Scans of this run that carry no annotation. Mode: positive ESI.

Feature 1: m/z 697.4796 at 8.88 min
BEGIN PEAKS
{575.504, 100}
{576.508, 25}
{599.505, 12}
{313.274, 9}
{573.490, 9}
{183.043, 8}
{263.237, 7}
{337.275, 7}
{239.237, 7}
{109.103, 4}
{597.484, 4}
END PEAKS

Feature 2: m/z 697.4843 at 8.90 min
BEGIN PEAKS
{575.504, 100}
{576.506, 21}
{599.503, 11}
{263.238, 9}
{313.275, 8}
{239.238, 7}
{573.489, 7}
{337.275, 7}
{183.042, 6}
{600.504, 4}
{109.102, 4}
{597.488, 4}
END PEAKS

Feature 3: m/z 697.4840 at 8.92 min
BEGIN PEAKS
{575.503, 100}
{576.507, 20}
{599.502, 13}
{313.274, 11}
{263.237, 7}
{337.276, 7}
{183.042, 7}
{573.487, 7}
{239.236, 6}
{600.503, 6}
{109.102, 5}
{575.422, 4}
END PEAKS

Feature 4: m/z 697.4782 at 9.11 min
BEGIN PEAKS
{575.503, 100}
{576.507, 25}
{599.505, 11}
{573.487, 9}
{263.239, 9}
{337.273, 7}
{313.277, 6}
{239.238, 6}
{183.042, 6}
{600.505, 6}
END PEAKS

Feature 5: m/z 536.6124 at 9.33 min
BEGIN PEAKS
{536.616, 100}
{282.280, 10}
{133.102, 8}
{175.147, 6}
{534.594, 6}
{109.100, 5}
{534.552, 5}
{171.117, 5}
END PEAKS

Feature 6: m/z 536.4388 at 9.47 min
BEGIN PEAKS
{444.378, 100}
{282.282, 67}
{187.149, 64}
{145.102, 62}
{147.116, 61}
{171.115, 61}
{183.115, 60}
{119.085, 59}
{133.102, 54}
{175.150, 54}
{445.383, 49}
{211.146, 47}
{203.182, 47}
{159.118, 46}
{105.068, 45}
{534.560, 43}
{185.132, 43}
{254.207, 41}
END PEAKS

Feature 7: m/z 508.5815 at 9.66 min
BEGIN PEAKS
{508.581, 100}
{505.480, 11}
{492.552, 4}
{506.492, 4}
END PEAKS

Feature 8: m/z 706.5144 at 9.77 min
BEGIN PEAKS
{577.513, 100}
{578.516, 30}
{576.507, 28}
{575.504, 9}
{95.085, 7}
{313.271, 7}
{239.238, 7}
{579.528, 6}
{314.277, 5}
{263.236, 5}
{123.117, 5}
{183.041, 4}
END PEAKS

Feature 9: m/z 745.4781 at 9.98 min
BEGIN PEAKS
{745.475, 100}
{148.998, 97}
{619.469, 65}
{709.382, 59}
{575.504, 37}
{601.519, 31}
{620.471, 29}
{597.486, 23}
{603.532, 23}
{623.501, 14}
{621.481, 13}
{602.524, 13}
{598.492, 13}
{576.504, 13}
{467.255, 10}
{465.235, 9}
{577.519, 9}
{184.075, 9}
END PEAKS

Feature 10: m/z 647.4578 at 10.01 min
BEGIN PEAKS
{647.460, 100}
{347.178, 12}
{441.289, 11}
{337.101, 6}
{442.297, 6}
{147.118, 5}
{291.117, 5}
{591.393, 4}
{403.242, 3}
{547.472, 3}
END PEAKS

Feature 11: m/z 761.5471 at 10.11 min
BEGIN PEAKS
{575.503, 100}
{184.073, 56}
{576.505, 35}
{577.516, 12}
{239.236, 4}
END PEAKS

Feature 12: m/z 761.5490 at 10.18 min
BEGIN PEAKS
{575.504, 100}
{184.073, 52}
{576.505, 38}
{577.512, 12}
{239.236, 8}
{183.041, 8}
{313.275, 5}
{263.235, 4}
{573.489, 4}
END PEAKS

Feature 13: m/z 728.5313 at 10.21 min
BEGIN PEAKS
{601.520, 100}
{599.500, 56}
{725.504, 47}
{148.998, 40}
{602.521, 32}
{603.531, 29}
{600.501, 26}
{577.514, 18}
{726.505, 17}
{337.276, 16}
{183.041, 12}
{598.493, 11}
{604.537, 11}
{184.074, 9}
{263.236, 9}
{339.288, 7}
{578.523, 7}
{150.002, 6}
END PEAKS

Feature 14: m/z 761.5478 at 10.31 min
BEGIN PEAKS
{575.505, 100}
{576.508, 34}
{184.074, 33}
{577.513, 14}
{758.004, 5}
{183.043, 5}
{337.276, 4}
END PEAKS

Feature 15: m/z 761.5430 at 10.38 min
BEGIN PEAKS
{575.504, 100}
{576.507, 40}
{184.073, 30}
{577.515, 17}
{183.044, 9}
{239.236, 6}
{263.236, 5}
{313.274, 5}
END PEAKS

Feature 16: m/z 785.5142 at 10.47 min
BEGIN PEAKS
{785.513, 100}
{184.074, 50}
{657.579, 20}
{601.518, 15}
{575.503, 15}
{597.490, 13}
{658.588, 11}
{664.626, 9}
{603.535, 8}
{183.043, 6}
{599.507, 6}
{598.492, 6}
{576.507, 5}
{602.522, 5}
{762.509, 4}
{577.516, 4}
{397.367, 4}
{659.593, 4}
END PEAKS

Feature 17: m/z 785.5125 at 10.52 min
BEGIN PEAKS
{184.073, 100}
{785.515, 98}
{575.502, 40}
{657.581, 38}
{601.519, 36}
{597.488, 23}
{658.581, 22}
{599.507, 21}
{664.625, 18}
{602.522, 16}
{603.530, 15}
{598.493, 12}
{576.510, 12}
{591.370, 8}
{659.600, 7}
{317.251, 6}
{183.043, 6}
{577.524, 6}
END PEAKS

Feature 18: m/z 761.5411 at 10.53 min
BEGIN PEAKS
{575.505, 100}
{576.508, 37}
{577.518, 20}
{184.073, 15}
{183.043, 6}
{578.520, 6}
{239.237, 5}
{573.485, 4}
{313.270, 4}
END PEAKS

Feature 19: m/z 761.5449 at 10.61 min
BEGIN PEAKS
{575.503, 100}
{576.509, 39}
{577.516, 23}
{184.072, 11}
{313.274, 7}
{578.524, 7}
{183.042, 6}
{573.485, 5}
{263.239, 5}
{239.238, 5}
END PEAKS

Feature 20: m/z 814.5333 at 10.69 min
BEGIN PEAKS
{814.534, 100}
{686.605, 24}
{575.505, 18}
{685.606, 15}
{812.614, 10}
{690.642, 8}
{684.599, 7}
{576.496, 5}
{591.502, 5}
{629.541, 5}
{687.616, 5}
{688.626, 4}
{87.044, 4}
{184.072, 4}
{135.119, 4}
{591.380, 4}
{603.536, 4}
{604.549, 4}
END PEAKS

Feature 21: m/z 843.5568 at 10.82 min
BEGIN PEAKS
{843.554, 100}
{649.409, 4}
{657.585, 4}
{533.335, 4}
{475.291, 4}
{87.045, 3}
{417.243, 3}
{765.501, 3}
{823.539, 2}
{707.454, 2}
{766.503, 2}
{575.504, 2}
{200.123, 2}
{841.075, 2}
{658.594, 2}
{124.087, 2}
{524.218, 2}
{577.518, 2}
END PEAKS

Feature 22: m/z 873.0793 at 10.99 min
BEGIN PEAKS
{873.075, 100}
{475.285, 6}
{591.369, 4}
{533.324, 4}
{649.412, 3}
{765.499, 3}
{200.121, 3}
{87.046, 3}
{599.501, 2}
{823.534, 2}
{707.454, 2}
{683.599, 2}
{708.461, 2}
{870.596, 2}
{476.289, 2}
{157.121, 2}
{359.203, 2}
{534.332, 2}
END PEAKS

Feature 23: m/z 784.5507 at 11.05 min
BEGIN PEAKS
{599.503, 100}
{600.505, 40}
{657.582, 17}
{601.517, 17}
{575.502, 14}
{183.042, 12}
{337.168, 11}
{263.238, 9}
{337.275, 8}
{576.506, 6}
{658.584, 5}
{602.522, 5}
{95.086, 5}
{577.517, 4}
{184.072, 4}
{339.163, 4}
END PEAKS

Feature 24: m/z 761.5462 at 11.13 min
BEGIN PEAKS
{575.504, 100}
{576.509, 36}
{577.517, 31}
{573.489, 21}
{578.518, 13}
{574.491, 9}
{183.042, 7}
{313.273, 7}
{239.239, 6}
{263.238, 5}
END PEAKS

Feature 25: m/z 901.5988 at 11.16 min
BEGIN PEAKS
{901.600, 100}
{649.411, 4}
{533.325, 4}
{765.496, 4}
{87.046, 3}
{707.458, 3}
{591.374, 3}
{899.622, 3}
{823.537, 3}
{475.288, 2}
{200.123, 2}
{417.245, 2}
{476.291, 2}
{881.578, 2}
{899.116, 2}
{878.581, 2}
{399.247, 1}
{531.311, 1}
END PEAKS

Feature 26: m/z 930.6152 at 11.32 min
BEGIN PEAKS
{930.618, 100}
{475.287, 5}
{649.415, 5}
{533.327, 3}
{591.371, 3}
{707.454, 3}
{928.144, 3}
{766.516, 3}
{823.533, 2}
{87.045, 2}
{200.122, 2}
{881.583, 2}
{650.407, 2}
{99.082, 2}
{534.331, 2}
{203.128, 2}
{708.464, 2}
{417.247, 2}
END PEAKS

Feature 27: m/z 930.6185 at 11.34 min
BEGIN PEAKS
{930.619, 100}
{475.290, 4}
{928.648, 4}
{928.141, 3}
{533.331, 3}
{765.498, 3}
{649.415, 3}
{707.444, 2}
{591.369, 2}
{881.584, 2}
{157.119, 2}
{200.124, 2}
{417.248, 2}
{824.560, 2}
{203.123, 2}
{534.338, 2}
{175.136, 2}
{650.410, 2}
END PEAKS

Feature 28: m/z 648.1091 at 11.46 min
BEGIN PEAKS
{648.104, 100}
{217.089, 5}
{337.103, 5}
END PEAKS

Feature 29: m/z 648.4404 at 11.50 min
BEGIN PEAKS
{648.440, 100}
{632.751, 4}
{337.106, 4}
END PEAKS

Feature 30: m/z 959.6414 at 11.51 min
BEGIN PEAKS
{959.637, 100}
{957.672, 3}
{475.299, 3}
{881.582, 3}
{957.159, 3}
{649.422, 3}
{707.456, 3}
{99.082, 2}
{447.302, 2}
{533.327, 2}
{591.361, 2}
{157.124, 2}
{823.534, 2}
{765.491, 2}
{650.412, 2}
{200.124, 2}
END PEAKS

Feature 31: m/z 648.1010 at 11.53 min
BEGIN PEAKS
{648.104, 100}
{337.104, 7}
{563.377, 6}
{389.256, 5}
{632.414, 5}
END PEAKS

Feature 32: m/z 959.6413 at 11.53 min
BEGIN PEAKS
{959.635, 100}
{957.152, 3}
{707.457, 3}
{533.323, 2}
{475.296, 2}
{157.123, 2}
{200.120, 2}
{823.536, 2}
{881.599, 2}
{765.496, 2}
{591.370, 2}
{87.046, 2}
{649.419, 2}
{957.649, 2}
{882.579, 2}
END PEAKS

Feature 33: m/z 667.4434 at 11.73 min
BEGIN PEAKS
{667.448, 100}
{651.762, 5}
{665.536, 4}
END PEAKS

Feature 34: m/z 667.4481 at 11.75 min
BEGIN PEAKS
{667.450, 100}
{665.523, 6}
{651.430, 6}
{651.769, 4}
{533.317, 3}
END PEAKS

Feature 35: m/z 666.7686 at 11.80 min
BEGIN PEAKS
{666.771, 100}
{495.274, 14}
{663.459, 9}
{551.333, 9}
{496.277, 8}
END PEAKS

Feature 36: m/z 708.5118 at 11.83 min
BEGIN PEAKS
{607.392, 100}
{663.455, 96}
{551.329, 86}
{495.267, 67}
{664.457, 49}
{608.394, 43}
{552.334, 40}
{496.266, 27}
{609.399, 10}
{665.453, 9}
{497.278, 7}
{553.333, 6}
{439.205, 6}
{579.527, 4}
END PEAKS

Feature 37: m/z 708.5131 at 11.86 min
BEGIN PEAKS
{607.391, 100}
{663.455, 77}
{551.331, 73}
{495.267, 63}
{664.462, 41}
{608.392, 40}
{552.331, 26}
{496.272, 16}
{439.209, 10}
{665.463, 10}
{609.396, 8}
{553.332, 7}
{497.264, 6}
END PEAKS

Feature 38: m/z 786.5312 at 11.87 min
BEGIN PEAKS
{124.087, 100}
{125.085, 45}
{599.501, 18}
{601.521, 13}
{663.453, 11}
{607.397, 11}
{495.266, 11}
{551.331, 10}
{187.034, 10}
{575.504, 10}
{123.093, 9}
{335.154, 8}
{183.042, 8}
{600.516, 8}
{657.587, 7}
{189.005, 7}
{577.515, 7}
{664.458, 7}
END PEAKS

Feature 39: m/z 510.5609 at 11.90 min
BEGIN PEAKS
{508.581, 100}
{508.549, 72}
{510.564, 53}
{508.477, 7}
{254.286, 6}
{282.313, 6}
{492.547, 6}
{256.265, 5}
{284.295, 5}
{507.321, 4}
END PEAKS

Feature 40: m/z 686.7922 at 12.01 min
BEGIN PEAKS
{686.793, 100}
{671.123, 8}
{684.639, 6}
{481.310, 6}
{666.623, 6}
{684.440, 5}
{148.998, 5}
{670.781, 5}
{417.239, 4}
END PEAKS

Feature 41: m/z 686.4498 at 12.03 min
BEGIN PEAKS
{686.449, 100}
{456.434, 10}
{671.119, 10}
{684.629, 9}
{666.629, 7}
{447.287, 7}
END PEAKS

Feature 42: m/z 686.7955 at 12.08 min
BEGIN PEAKS
{686.797, 100}
{438.295, 4}
END PEAKS

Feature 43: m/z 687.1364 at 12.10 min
BEGIN PEAKS
{687.136, 100}
{685.436, 16}
END PEAKS

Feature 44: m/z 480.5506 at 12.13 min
BEGIN PEAKS
{480.550, 100}
{464.525, 3}
{254.282, 3}
{478.530, 2}
END PEAKS

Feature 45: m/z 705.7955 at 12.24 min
BEGIN PEAKS
{705.803, 100}
{576.508, 23}
{577.511, 20}
{578.513, 14}
{690.476, 9}
{475.285, 7}
END PEAKS

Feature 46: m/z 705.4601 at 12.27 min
BEGIN PEAKS
{705.461, 100}
{576.507, 32}
{577.507, 17}
{690.466, 8}
{578.524, 7}
{575.501, 6}
{551.329, 5}
END PEAKS

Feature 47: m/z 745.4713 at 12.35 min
BEGIN PEAKS
{148.998, 100}
{745.476, 56}
{621.484, 46}
{743.464, 35}
{623.499, 33}
{599.504, 26}
{601.520, 19}
{622.493, 16}
{467.251, 14}
{465.233, 14}
{600.507, 12}
{743.651, 9}
{167.009, 8}
{624.504, 7}
{489.231, 6}
{602.519, 6}
{263.237, 5}
{301.210, 5}
END PEAKS

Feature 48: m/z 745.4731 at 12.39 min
BEGIN PEAKS
{148.997, 100}
{745.474, 66}
{621.488, 49}
{623.498, 44}
{743.456, 40}
{599.503, 25}
{601.520, 24}
{622.492, 19}
{465.238, 12}
{467.251, 12}
{600.505, 10}
{624.500, 9}
{167.009, 7}
{743.650, 6}
{602.518, 6}
{301.211, 5}
{263.235, 5}
{489.234, 4}
END PEAKS

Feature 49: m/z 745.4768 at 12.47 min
BEGIN PEAKS
{148.998, 100}
{745.476, 63}
{621.487, 51}
{743.461, 50}
{623.498, 36}
{622.489, 21}
{601.517, 20}
{599.502, 19}
{467.254, 14}
{465.238, 12}
{301.212, 10}
{602.525, 9}
{600.508, 9}
{624.500, 9}
{489.230, 8}
{167.007, 8}
{443.258, 7}
{170.979, 6}
END PEAKS

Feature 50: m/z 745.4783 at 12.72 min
BEGIN PEAKS
{148.998, 100}
{745.476, 76}
{743.461, 60}
{621.485, 51}
{623.501, 46}
{599.499, 32}
{601.515, 26}
{467.256, 17}
{465.239, 14}
{624.505, 12}
{622.484, 12}
{167.007, 12}
{600.509, 10}
{602.526, 7}
{301.212, 7}
{468.259, 6}
{170.980, 6}
{487.218, 5}
END PEAKS

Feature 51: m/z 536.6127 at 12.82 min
BEGIN PEAKS
{536.615, 100}
{534.598, 19}
{282.277, 7}
{284.290, 6}
{282.315, 5}
END PEAKS

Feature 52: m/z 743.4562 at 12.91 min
BEGIN PEAKS
{743.458, 100}
{148.996, 69}
{621.485, 46}
{599.502, 26}
{465.242, 17}
{170.979, 17}
{467.256, 14}
{301.212, 14}
{573.493, 13}
{487.229, 12}
{622.490, 11}
{489.232, 10}
{601.528, 10}
{325.211, 9}
{600.512, 9}
{575.500, 8}
{623.506, 8}
{323.197, 7}
END PEAKS

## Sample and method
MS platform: maXis
Method: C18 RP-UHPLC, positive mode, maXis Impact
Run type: blank
Study: GFOP - Food - Plate12 fruit vegetable
MassIVE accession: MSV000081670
